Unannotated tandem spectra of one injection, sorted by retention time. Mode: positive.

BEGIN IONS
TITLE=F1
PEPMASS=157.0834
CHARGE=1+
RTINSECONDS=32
60.9861 999
72.9374 683
55.9344 421
56.9421 161
102.0333 140
66.0408 110
123.0572 104
71.9288 97
56.9653 97
56.0485 95
63.0214 79
57.9346 72
120.9536 66
104.0602 60
72.9850 60
122.0963 45
78.9965 44
122.9127 40
54.9372 34
68.0249 29
102.1293 28
139.9651 22
END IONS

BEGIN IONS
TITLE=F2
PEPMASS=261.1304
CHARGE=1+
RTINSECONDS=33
70.9790 999
56.9636 826
140.9621 806
189.0767 761
84.9574 739
74.9351 681
132.9928 663
120.9510 578
133.9007 533
174.0919 481
192.8725 465
96.9268 410
100.9907 401
122.9424 399
163.0750 331
51.0223 291
203.0929 264
88.9806 230
111.8907 207
85.0294 187
127.9825 120
119.8738 113
202.9043 95
143.0387 86
133.0312 77
205.1094 69
141.9097 69
243.1775 68
END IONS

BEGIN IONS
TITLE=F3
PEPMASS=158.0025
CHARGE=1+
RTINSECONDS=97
60.9863 999
72.9372 258
72.9858 131
70.0127 131
55.9342 123
73.9366 72
70.9460 54
65.0371 41
58.9599 41
128.0602 40
103.0527 37
59.9291 37
63.0019 27
83.0379 27
117.0358 22
54.9374 21
55.9859 20
97.0063 20
END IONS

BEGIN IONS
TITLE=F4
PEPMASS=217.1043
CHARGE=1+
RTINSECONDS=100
56.9640 999
82.9804 351
84.9591 245
77.0372 208
102.0324 150
65.0384 147
92.0606 127
78.9843 115
91.0173 109
178.0763 98
116.9375 94
128.0597 84
120.9535 82
67.9335 79
59.9594 66
142.9055 65
118.9291 62
173.0772 61
180.8947 60
96.9268 58
100.9218 49
143.0677 41
96.9928 32
70.0500 31
152.0853 27
72.9372 25
181.9163 23
83.0074 21
END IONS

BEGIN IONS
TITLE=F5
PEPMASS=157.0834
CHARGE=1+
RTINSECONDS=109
60.9862 999
72.9374 541
55.9343 228
56.9635 115
102.0347 111
56.9416 110
57.9356 78
59.9306 57
71.9284 51
82.0217 49
78.9965 38
77.0398 37
91.0526 36
131.9750 32
88.9919 32
73.9356 29
106.0291 28
87.0038 28
END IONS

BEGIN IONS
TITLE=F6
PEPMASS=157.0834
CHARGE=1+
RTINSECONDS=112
60.9865 999
72.9368 450
55.9343 392
56.9422 96
56.9642 94
70.9416 78
103.0471 72
72.9849 68
55.9808 67
88.9907 63
77.0383 48
73.9361 47
97.0073 45
62.9814 45
75.9339 45
56.9343 43
78.9978 36
121.0491 31
79.0192 28
79.0536 28
120.9503 22
59.9297 20
END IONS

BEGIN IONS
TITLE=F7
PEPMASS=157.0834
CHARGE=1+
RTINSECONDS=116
60.9864 999
55.9341 364
72.9370 171
78.9974 115
56.9412 103
71.9290 89
115.0532 89
112.9237 77
72.9877 73
108.9493 52
56.9656 45
85.9368 32
155.0577 30
62.9799 23
83.9308 20
END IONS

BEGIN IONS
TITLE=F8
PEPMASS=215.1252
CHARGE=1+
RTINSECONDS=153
96.9274 999
56.9641 824
84.9586 315
120.9345 280
102.9758 245
66.9595 226
80.9449 173
112.9226 136
55.9338 111
97.9920 100
80.9660 71
116.9450 61
106.8616 52
56.9422 44
76.0312 42
56.9974 38
56.9869 37
120.9616 35
192.9159 23
97.0817 21
END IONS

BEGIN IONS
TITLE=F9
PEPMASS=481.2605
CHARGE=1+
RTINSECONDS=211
481.2584 999
79.0188 839
84.9597 733
344.9485 392
224.9710 388
312.8525 351
426.9513 351
373.0702 339
87.0526 324
142.0590 319
102.1272 309
137.9638 295
133.0346 289
70.0116 286
98.0677 264
220.0380 204
120.0417 203
151.8775 194
147.0465 184
183.0629 180
244.8395 176
282.0319 148
258.8541 108
437.1492 105
204.9998 77
457.7281 76
365.1382 75
225.0016 69
END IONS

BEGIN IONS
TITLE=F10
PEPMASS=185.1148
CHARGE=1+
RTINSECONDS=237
56.9423 999
55.9341 680
126.8948 501
84.9312 392
64.9691 361
56.9636 361
63.9411 274
69.9436 244
143.0718 232
115.0518 223
133.0472 178
57.9332 155
78.9822 148
102.9265 146
128.0651 144
59.0077 133
51.0199 107
120.9539 90
71.9299 75
89.0383 67
84.9503 59
65.0409 57
77.0397 56
100.9569 54
129.0626 50
128.1281 47
127.0283 40
58.9589 34
END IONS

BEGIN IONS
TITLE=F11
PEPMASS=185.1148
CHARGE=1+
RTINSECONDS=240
55.9343 999
56.9646 902
72.9369 780
140.0274 439
89.0367 399
117.0732 342
65.0396 325
115.0529 260
112.9207 219
120.9500 202
77.0396 188
88.9800 183
75.0249 173
56.9423 168
142.0382 142
57.9332 125
58.9326 102
83.0380 96
55.9781 76
168.0818 71
88.9954 53
140.0527 46
65.0581 42
71.9282 30
128.8978 30
117.1220 29
140.0807 26
51.0174 25
END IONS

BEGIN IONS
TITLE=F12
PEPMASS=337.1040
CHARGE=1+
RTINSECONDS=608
56.9644 999
75.0250 935
91.0551 639
80.0213 633
77.0384 587
81.0682 572
67.0534 571
71.0850 568
207.0433 563
173.0592 467
252.0802 454
200.2040 437
65.9926 436
84.9581 433
108.9949 426
209.0872 405
78.9854 404
57.0330 402
96.9385 380
249.0586 379
160.9121 375
145.0291 372
107.0844 370
153.0695 360
233.8612 355
82.9790 345
93.0687 340
249.9755 340
END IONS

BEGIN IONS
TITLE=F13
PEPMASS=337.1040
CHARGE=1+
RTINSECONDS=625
79.0507 999
57.0696 954
267.0626 859
197.0296 717
56.9635 663
91.0555 659
84.9597 658
69.0336 649
209.0270 645
75.0238 587
147.0116 571
264.1038 569
168.0944 532
88.0747 514
212.0499 480
199.0444 464
53.0011 462
186.0977 428
141.0704 408
93.0710 406
208.0180 376
229.0885 375
95.0844 359
73.0472 353
110.9741 346
153.0660 345
189.0706 342
290.1312 341
END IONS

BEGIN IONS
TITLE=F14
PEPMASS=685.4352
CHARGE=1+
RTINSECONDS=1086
685.4337 999
121.0499 29
102.1259 24
97.1002 17
69.0687 12
233.0162 12
508.8597 12
488.3290 11
80.9486 11
346.7860 11
57.0688 10
224.0547 10
158.9633 9
207.0320 9
670.1130 9
371.1579 9
348.1621 7
481.2795 7
107.9660 7
147.0637 7
355.1425 6
324.9860 6
354.9395 6
437.1930 6
671.0142 6
641.5027 6
156.0778 6
163.0393 6
END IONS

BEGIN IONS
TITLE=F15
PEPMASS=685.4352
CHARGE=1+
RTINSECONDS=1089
685.4331 999
184.8877 16
216.9234 12
60.0671 12
90.9759 11
627.6023 10
138.0902 10
437.2297 9
587.8393 8
73.0469 8
282.0513 8
291.1032 7
80.9473 7
346.7845 7
488.3311 7
441.0415 7
245.0734 6
125.0968 6
359.2155 6
101.0685 6
108.0437 6
557.4628 6
END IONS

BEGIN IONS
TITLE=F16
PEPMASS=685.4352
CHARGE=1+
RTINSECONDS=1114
685.4329 999
90.9752 96
441.0380 51
252.8732 45
101.0688 44
109.1016 42
485.2466 35
231.0612 34
300.9982 32
177.0152 32
73.0452 30
111.0458 27
164.0795 25
138.0898 25
107.9645 23
326.9830 22
405.2274 21
417.2213 21
327.2215 20
531.7567 20
211.0310 20
90.0296 16
459.3116 16
233.0739 16
57.0682 15
398.2108 15
121.0988 15
189.1649 15
END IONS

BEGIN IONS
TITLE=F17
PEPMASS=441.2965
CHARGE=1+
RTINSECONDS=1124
90.9770 999
60.0810 879
384.9514 839
127.0552 773
72.0876 763
179.0698 742
92.0471 739
430.2835 633
55.0529 603
413.2169 571
82.9428 538
50.9806 483
227.0674 418
299.1977 396
112.0451 342
257.1144 342
326.1262 322
84.0910 321
426.1859 291
149.0432 290
407.1964 266
60.0915 245
291.1052 239
359.1577 232
255.1311 212
137.1289 203
324.1128 193
57.0682 166
END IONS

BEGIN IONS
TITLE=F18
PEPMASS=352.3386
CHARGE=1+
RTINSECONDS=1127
59.0310 999
73.0468 156
77.0413 114
55.0536 70
60.0335 62
61.0275 50
99.0624 36
61.0103 31
69.0692 30
277.0757 23
END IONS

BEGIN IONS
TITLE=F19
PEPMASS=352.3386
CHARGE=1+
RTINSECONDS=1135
59.0309 999
73.0468 190
77.0415 125
61.0275 74
60.0319 65
55.0535 50
61.0095 43
99.0620 36
57.0694 26
75.0253 26
85.0464 25
END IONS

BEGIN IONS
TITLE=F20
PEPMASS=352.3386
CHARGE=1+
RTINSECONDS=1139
59.0310 999
73.0467 151
60.0308 135
77.0418 74
55.0536 67
57.0694 48
61.0275 32
67.0541 27
99.0620 26
61.0104 26
80.9478 24
END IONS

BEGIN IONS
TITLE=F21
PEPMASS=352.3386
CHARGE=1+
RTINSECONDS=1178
59.0310 999
73.0464 166
77.0414 106
55.0539 85
60.0323 67
57.0695 36
61.0105 35
91.0570 27
57.0146 24
75.0256 21
99.0627 21
END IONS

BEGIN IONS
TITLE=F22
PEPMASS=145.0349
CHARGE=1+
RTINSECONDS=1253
62.9816 999
64.9776 785
62.9282 244
55.9339 205
60.9857 127
64.9271 115
80.9923 103
90.9873 83
71.9289 62
78.9975 57
59.9297 51
72.9370 43
63.9267 31
92.9843 28
57.9337 28
56.9640 24
99.0035 20
69.9370 20
END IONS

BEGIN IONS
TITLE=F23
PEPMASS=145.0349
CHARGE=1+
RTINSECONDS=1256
62.9819 999
64.9777 739
55.9342 350
60.9860 217
62.9286 134
71.9294 88
78.9973 83
80.9926 64
64.9267 60
72.9373 40
90.9875 33
97.0067 33
92.9840 29
99.0033 23
END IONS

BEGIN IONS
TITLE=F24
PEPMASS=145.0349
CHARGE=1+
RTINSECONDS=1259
62.9818 999
64.9776 619
55.9344 348
60.9859 143
71.9286 134
62.9285 101
64.9269 73
72.9373 55
80.9931 51
92.9845 43
59.9300 42
88.9932 34
78.9979 31
90.9871 29
97.0069 25
68.9423 21
END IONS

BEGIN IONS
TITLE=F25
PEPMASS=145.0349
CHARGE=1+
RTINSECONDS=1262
62.9824 999
64.9775 661
55.9342 555
60.9856 202
71.9288 194
72.9372 117
80.9918 98
62.9285 94
92.9839 74
59.9299 64
56.9419 61
90.9878 56
64.9266 54
70.9410 37
97.0067 31
99.0015 26
END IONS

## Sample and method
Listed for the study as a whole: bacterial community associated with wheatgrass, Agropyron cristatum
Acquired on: Agilent iFunnel 6550 Q-ToF LC/MS System
Study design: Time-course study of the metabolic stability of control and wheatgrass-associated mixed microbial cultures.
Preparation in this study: Agilent Eclipse C18 column (1.8 um, 2.1x50 mm), water/acetonitrile gradient with 0.1% formic acid, 2-98% in 18 min, 0.4 mL/min; Agilent 6550 Q-ToF, positive mode MS/MS.
Material: mixed microbial culture
Title: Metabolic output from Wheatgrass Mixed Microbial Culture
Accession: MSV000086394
